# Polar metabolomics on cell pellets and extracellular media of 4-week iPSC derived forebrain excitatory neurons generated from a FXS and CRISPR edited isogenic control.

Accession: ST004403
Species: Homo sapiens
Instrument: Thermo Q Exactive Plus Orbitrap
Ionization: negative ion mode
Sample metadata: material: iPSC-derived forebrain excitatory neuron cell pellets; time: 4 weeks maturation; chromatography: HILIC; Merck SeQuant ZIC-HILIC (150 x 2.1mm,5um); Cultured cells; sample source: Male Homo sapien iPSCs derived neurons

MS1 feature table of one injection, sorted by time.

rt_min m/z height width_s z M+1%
9.77 146.071 3.0e5 6 - -
9.77 146.035 2.8e5 6 - -
9.77 198.078 2.7e5 6 - -
9.77 125.035 2.6e5 6 - -
9.77 184.062 2.6e5 6 - -
9.77 177.077 2.5e5 6 - -
9.77 423.023 2.5e5 13 - -
9.77 216.089 2.5e5 6 - -
9.77 116.024 2.4e5 4 - -
9.77 97.039 2.4e5 19 - -
9.77 119.024 2.4e5 6 - -
9.77 133.040 2.3e5 6 - -
9.77 190.073 2.3e5 6 - -
9.77 173.082 2.2e5 6 - -
9.77 138.066 2.2e5 6 - -
9.77 201.078 2.0e5 6 - -
9.77 214.073 2.0e5 6 - -
9.77 111.019 2.0e5 9 - -
9.77 185.082 1.9e5 6 - -
9.77 123.019 1.8e5 6 - -
9.77 108.055 1.8e5 16 - -
9.77 150.030 1.8e5 6 - -
9.77 158.046 1.8e5 6 - -
9.77 152.046 1.7e5 6 - -
9.77 225.089 1.7e5 4 - -
9.77 139.050 1.7e5 17 - -
9.77 164.046 1.7e5 6 - -
9.77 196.062 1.7e5 6 - -
9.77 191.057 1.6e5 4 - -
9.77 210.078 1.6e5 6 - -
9.77 228.089 1.6e5 6 - -
9.77 96.055 1.6e5 6 - -
9.77 166.061 1.5e5 7 - -
9.77 89.013 1.5e5 6 - -
9.77 213.089 1.5e5 6 - -
9.77 119.060 1.5e5 6 - -
9.77 161.082 1.4e5 6 - -
9.77 164.082 1.4e5 6 - -
9.77 183.067 1.4e5 6 - -
9.77 293.990 1.4e5 17 - -
9.77 156.056 1.4e5 4 - -
9.77 178.061 1.4e5 6 - -
9.77 134.071 1.3e5 6 - -
9.77 212.094 1.3e5 4 - -
9.77 204.089 1.3e5 6 - -
9.77 191.093 1.3e5 4 - -
9.77 138.030 1.2e5 6 - -
9.77 165.077 1.2e5 6 - -
9.77 140.045 1.2e5 17 - -
9.77 199.062 1.2e5 6 - -
9.77 151.062 1.1e5 4 - -
9.77 176.046 1.1e5 6 - -
9.77 243.100 1.0e5 4 - -
9.77 241.084 9.8e4 6 - -
9.80 196.012 5.5e5 17 - -
9.80 75.007 4.3e5 38 - -
9.80 91.039 2.8e5 111 - -
9.80 391.967 1.5e5 17 - -
9.80 184.001 1.2e5 20 - -
9.80 328.938 1.1e5 18 - -
9.83 565.049 7.9e5 15 1 18
9.83 402.995 2.3e5 23 1 14
9.85 263.475 2.5e5 17 - -
9.87 527.958 4.1e5 19 1 25
9.89 131.035 2.1e5 7 - -
9.92 189.051 2.0e5 19 - -
9.94 101.023 5.8e5 10 - -
9.94 96.976 1.1e5 6 - -
9.97 241.012 2.6e5 13 1 9
9.97 289.116 9.9e4 13 - -
9.99 136.051 7.4e5 6 - -
9.99 134.035 6.9e5 6 - -
9.99 157.051 5.9e5 6 - -
9.99 121.051 5.8e5 6 - -
9.99 130.040 5.6e5 6 - -
9.99 105.045 5.4e5 6 - -
9.99 107.024 5.3e5 6 - -
9.99 171.067 5.1e5 6 - -
9.99 108.019 4.9e5 6 - -
9.99 159.067 4.8e5 6 - -
9.99 133.051 4.7e5 6 - -
9.99 95.024 4.7e5 6 - -
9.99 82.040 4.6e5 6 - -
9.99 175.062 4.3e5 6 - -
9.99 90.008 4.2e5 6 - -
9.99 147.067 3.9e5 6 - -
9.99 110.035 3.9e5 6 - -
9.99 186.078 3.8e5 6 - -
9.99 149.046 3.5e5 4 - -
9.99 162.066 3.5e5 6 - -
9.99 189.078 3.4e5 6 - -
9.99 125.035 3.1e5 6 - -
9.99 177.077 3.0e5 6 - -
9.99 137.035 2.7e5 6 - -
9.99 187.062 2.6e5 6 - -
9.99 160.051 2.5e5 6 - -
9.99 138.066 2.5e5 6 - -
9.99 173.046 2.3e5 6 - -
9.99 202.073 2.2e5 6 - -
9.99 198.078 2.2e5 6 - -
